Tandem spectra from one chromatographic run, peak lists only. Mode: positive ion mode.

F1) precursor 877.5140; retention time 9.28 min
strong (>30%): 877.5118
medium (5-30%): 427.3117 449.2821
weak (<5%): 184.8848 736.5440

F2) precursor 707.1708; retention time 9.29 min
strong (>30%): 707.1687
medium (5-30%): 355.2621 356.0735 357.0721
weak (<5%): 223.0639 301.0605 308.2979 337.2581 355.0686 431.0872

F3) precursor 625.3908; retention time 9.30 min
strong (>30%): 622.0289
medium (5-30%): 540.0062 623.0324 625.3922
weak (<5%): 393.9705 413.9782 455.9884 477.9901 541.0092 558.0153

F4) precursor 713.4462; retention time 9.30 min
strong (>30%): 713.4447
medium (5-30%): 262.2553 414.2993 710.1683 711.1655
weak (<5%): 280.2636 427.3175 428.2794 534.4894 536.5052

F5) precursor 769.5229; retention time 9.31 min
strong (>30%): 769.5215
medium (5-30%): 254.2847 488.2790
weak (<5%): 277.2174 297.3116 313.2766 427.3279 490.2988 766.4971 767.5029

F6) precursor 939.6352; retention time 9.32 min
strong (>30%): 939.6371
weak (<5%): 227.2025

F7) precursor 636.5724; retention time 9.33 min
strong (>30%): 636.5716
medium (5-30%): 380.3331 494.4941 601.4225 633.4960
weak (<5%): 279.2371 495.4924 541.4639 634.1470 634.4683

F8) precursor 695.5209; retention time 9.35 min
strong (>30%): 695.5204
weak (<5%): 76.0418 262.2547 266.2823 308.3041 337.2594 395.2551 414.2973 693.4532 693.5033

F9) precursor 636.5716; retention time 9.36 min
strong (>30%): 636.5713
medium (5-30%): 494.4929
weak (<5%): 380.3315 381.3359 382.3542 601.4223 602.4152 633.5024 634.1450 634.4812

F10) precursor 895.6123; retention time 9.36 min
strong (>30%): 895.6116
weak (<5%): 117.0920 227.2039 228.2060 229.2086 271.2162 726.5605 892.6558 893.6813

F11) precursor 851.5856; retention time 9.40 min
strong (>30%): 851.5858
weak (<5%): 227.2016 228.2039 797.5029

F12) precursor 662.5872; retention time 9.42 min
strong (>30%): 662.5878
medium (5-30%): 380.3320 623.4019
weak (<5%): 121.0663 277.2183 310.2643 357.2715 382.3410 608.3958 624.4042

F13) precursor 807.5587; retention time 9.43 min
strong (>30%): 807.5591
weak (<5%): 227.2012 228.2048

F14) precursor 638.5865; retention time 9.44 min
strong (>30%): 636.5718 638.5868
medium (5-30%): 380.3323 494.4913 601.4183
weak (<5%): 381.3321 495.4918 603.4348 604.4263 636.4662

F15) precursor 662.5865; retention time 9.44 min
strong (>30%): 662.5870
medium (5-30%): 380.3369
weak (<5%): 145.1056 277.2186 309.2582 310.2600 338.2566 355.2619 356.2656 431.2941

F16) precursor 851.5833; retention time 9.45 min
strong (>30%): 851.5858
weak (<5%): 227.2005 587.5503 680.4824 849.5530

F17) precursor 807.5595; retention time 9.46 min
strong (>30%): 807.5582
weak (<5%): 184.0739 227.2004 228.2041 296.3083 486.2771 803.8826 804.4816 804.6128 805.5851

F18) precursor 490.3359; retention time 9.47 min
strong (>30%): 490.3352
medium (5-30%): 208.0435
weak (<5%): 209.0489 210.0398 472.3250 473.3311

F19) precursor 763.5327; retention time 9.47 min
strong (>30%): 763.5325
weak (<5%): 227.2019 228.2064

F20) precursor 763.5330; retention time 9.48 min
strong (>30%): 763.5328
weak (<5%): 227.2026 228.2032

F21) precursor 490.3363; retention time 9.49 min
strong (>30%): 490.3349
medium (5-30%): 208.0448
weak (<5%): 80.9504 127.0375 151.0778 184.8900 209.0462 472.3268

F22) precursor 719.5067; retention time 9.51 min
strong (>30%): 719.5073
weak (<5%): 227.2049 252.2694 264.2708 265.2735 282.2796 518.4924

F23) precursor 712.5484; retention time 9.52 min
strong (>30%): 227.2014 337.2538 414.3013
medium (5-30%): 228.2040 264.2695 309.2609 339.2678 355.2628 412.2852 430.2959

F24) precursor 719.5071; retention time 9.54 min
strong (>30%): 719.5067
weak (<5%): 227.2028 252.2713 264.2706 265.2752 282.2839 603.4413

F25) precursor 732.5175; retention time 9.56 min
strong (>30%): 732.5183
weak (<5%): 268.3018 310.3242 357.2832 452.2778 454.2906 657.4821 729.4287 729.5224 730.5251

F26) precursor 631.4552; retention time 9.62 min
strong (>30%): 631.4544
weak (<5%): 519.3320

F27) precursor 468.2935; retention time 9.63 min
strong (>30%): 208.0437 468.2940
medium (5-30%): 209.0498 210.0513 234.0584 248.0726 276.1056 332.1724 400.2292
weak (<5%): 220.0490

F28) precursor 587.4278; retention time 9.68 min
strong (>30%): 587.4286
weak (<5%): 475.3044

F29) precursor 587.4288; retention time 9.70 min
strong (>30%): 587.4276
weak (<5%): 83.0872 284.2938 475.3092 548.5332 549.5493 558.0185

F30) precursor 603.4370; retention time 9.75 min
strong (>30%): 324.2051 601.4235 603.4342
medium (5-30%): 267.1361 323.2521 324.2604 325.2108 429.3273 430.3407 600.4708

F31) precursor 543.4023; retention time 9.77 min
strong (>30%): 543.4043
medium (5-30%): 524.5060
weak (<5%): 142.0252 254.2500 269.2038 270.2807 506.4901 525.5002 540.3526 540.5332

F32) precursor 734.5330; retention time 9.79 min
strong (>30%): 734.5330
weak (<5%): 436.2831 454.2936 455.3004 659.5012 660.5071 669.4153 716.5185 731.5082 732.5110

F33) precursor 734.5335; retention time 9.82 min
strong (>30%): 734.5325
weak (<5%): 310.3156 436.2838 454.2934 455.2956 476.2746 659.5043 660.5063 716.5151 732.5132

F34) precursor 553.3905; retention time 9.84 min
strong (>30%): 313.1820 553.3904
medium (5-30%): 262.2532 263.1995 314.1851 315.1810
weak (<5%): 312.1752 550.6302

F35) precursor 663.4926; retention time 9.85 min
strong (>30%): 663.4921
medium (5-30%): 421.2661 576.4656 577.4673 645.4841
weak (<5%): 133.0855 177.1141 277.2157 334.2353 601.4890

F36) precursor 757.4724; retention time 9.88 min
strong (>30%): 757.4716
medium (5-30%): 148.0056 476.2706 486.2652 487.2642 754.5192
weak (<5%): 344.3002 414.2958 464.2885 697.4769

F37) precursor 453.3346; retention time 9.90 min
strong (>30%): 187.0377
medium (5-30%): 188.0422 450.2929 451.2982 453.3318
weak (<5%): 184.8901

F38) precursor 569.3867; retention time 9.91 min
strong (>30%): 569.3834
medium (5-30%): 282.2816 283.2845 310.3144 311.3041 566.3359
weak (<5%): 95.0855 299.3112 312.3267 566.8308

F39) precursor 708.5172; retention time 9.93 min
strong (>30%): 708.5177
weak (<5%): 309.2585 319.2401 337.2536 355.2643 412.2849 414.2997 430.2949 452.2779 633.4861

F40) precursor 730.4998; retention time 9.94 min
strong (>30%): 730.4990
weak (<5%): 355.2682 430.2961 452.2717 454.2931 474.2596 697.4827 727.5134 727.5746 728.4919

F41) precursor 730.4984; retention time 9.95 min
strong (>30%): 730.4982
weak (<5%): 337.2530 355.2663 430.2946 452.2723 659.4991 669.4097 697.4700 727.5098 727.5833

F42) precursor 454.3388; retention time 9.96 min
strong (>30%): 187.0377
medium (5-30%): 168.0815 188.0401 189.0441 451.2943
weak (<5%): 452.2982

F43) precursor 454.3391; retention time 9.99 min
strong (>30%): 187.0377
medium (5-30%): 188.0405 451.3001
weak (<5%): 187.0073 318.7933 452.3077

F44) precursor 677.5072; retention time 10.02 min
strong (>30%): 677.5082
medium (5-30%): 435.2860 590.4750
weak (<5%): 128.0337 348.2509 414.3037 436.2880 591.4847 659.4915 675.5012

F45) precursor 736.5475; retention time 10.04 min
strong (>30%): 734.5320 736.5486
medium (5-30%): 419.2531 436.2812 699.4940 718.5375 719.5456 733.5219
weak (<5%): 420.2592 700.4963

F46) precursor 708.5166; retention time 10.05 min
strong (>30%): 355.2622 708.5176
medium (5-30%): 245.1557 309.2601 337.2545 412.2827 430.2934 436.2817 692.5211 705.4949

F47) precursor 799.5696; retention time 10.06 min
strong (>30%): 799.5680
weak (<5%): 165.0903 233.1822 269.2480 270.2529 521.3079 713.4435 730.4890 732.5288 795.5477

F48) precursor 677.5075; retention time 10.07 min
strong (>30%): 677.5081
medium (5-30%): 397.2712 435.2822 590.4796 675.4994
weak (<5%): 348.2558 356.2720 436.2894 591.4785 659.4987

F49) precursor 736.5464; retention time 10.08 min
strong (>30%): 697.4790 734.5312 736.5483
medium (5-30%): 419.2548 436.2835 677.5036 698.4821 699.4951 718.5331 719.5411

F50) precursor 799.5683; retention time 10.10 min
strong (>30%): 799.5687
medium (5-30%): 269.2461
weak (<5%): 233.1929 419.2475 521.3096 625.4124 627.4327 683.3687 738.5049 797.7349

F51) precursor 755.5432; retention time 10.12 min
strong (>30%): 755.5429
weak (<5%): 80.9505 269.2487 277.2179 419.2559 697.4747 699.4891 717.5037 718.5033 752.4622

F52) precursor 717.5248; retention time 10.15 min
strong (>30%): 714.4485 717.5270
medium (5-30%): 414.3018 714.5229 715.4482
weak (<5%): 135.1194 215.1807 339.2760 415.3066 713.4471

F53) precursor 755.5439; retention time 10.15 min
strong (>30%): 755.5426
medium (5-30%): 269.2488
weak (<5%): 165.0926 419.2552 486.2627 697.4795 699.4976 717.5017 718.5082 753.5224

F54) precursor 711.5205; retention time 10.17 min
strong (>30%): 711.5197
weak (<5%): 269.2497 277.2188 414.2983 454.2949 635.5032 692.5151 708.5075 709.1470 709.5547

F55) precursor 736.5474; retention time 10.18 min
strong (>30%): 736.5470
medium (5-30%): 733.5172 734.5246
weak (<5%): 452.2747 454.2855 662.5251 697.4693 699.4815 718.5379 719.5397

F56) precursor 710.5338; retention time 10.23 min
strong (>30%): 414.3015 710.5331
medium (5-30%): 215.1808 321.2589 339.2692 415.3048
weak (<5%): 158.0821 211.1496 229.1598 454.2932

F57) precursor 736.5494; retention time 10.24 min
strong (>30%): 736.5484
medium (5-30%): 733.5177
weak (<5%): 454.2934 476.2715 477.2855 661.5169 662.5217 718.5386 719.5392 734.5178

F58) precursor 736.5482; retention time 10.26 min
strong (>30%): 736.5483
medium (5-30%): 733.5214
weak (<5%): 454.2956 455.2950 477.2796 661.5124 662.5198 718.5329 719.5338 734.5240

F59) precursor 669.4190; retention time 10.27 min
strong (>30%): 667.4921 669.4201
medium (5-30%): 666.6149 667.6231
weak (<5%): 158.0816 269.2478 339.2713 414.3010 417.2365 629.3678

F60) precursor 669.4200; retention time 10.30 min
strong (>30%): 669.4183
medium (5-30%): 666.6153 667.4899 667.6205
weak (<5%): 339.2665 414.3055 419.2555 629.3774 665.6069 667.3978

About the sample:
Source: Homo sapiens
Instrument: maXis
Preparation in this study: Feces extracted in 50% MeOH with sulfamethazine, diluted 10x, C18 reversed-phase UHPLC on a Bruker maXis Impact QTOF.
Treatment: with buffer
Clinical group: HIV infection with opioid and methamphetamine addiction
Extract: 50% methanol
Material: feces
Method: C18 RP-UHPLC, Bruker maXis Impact
Title: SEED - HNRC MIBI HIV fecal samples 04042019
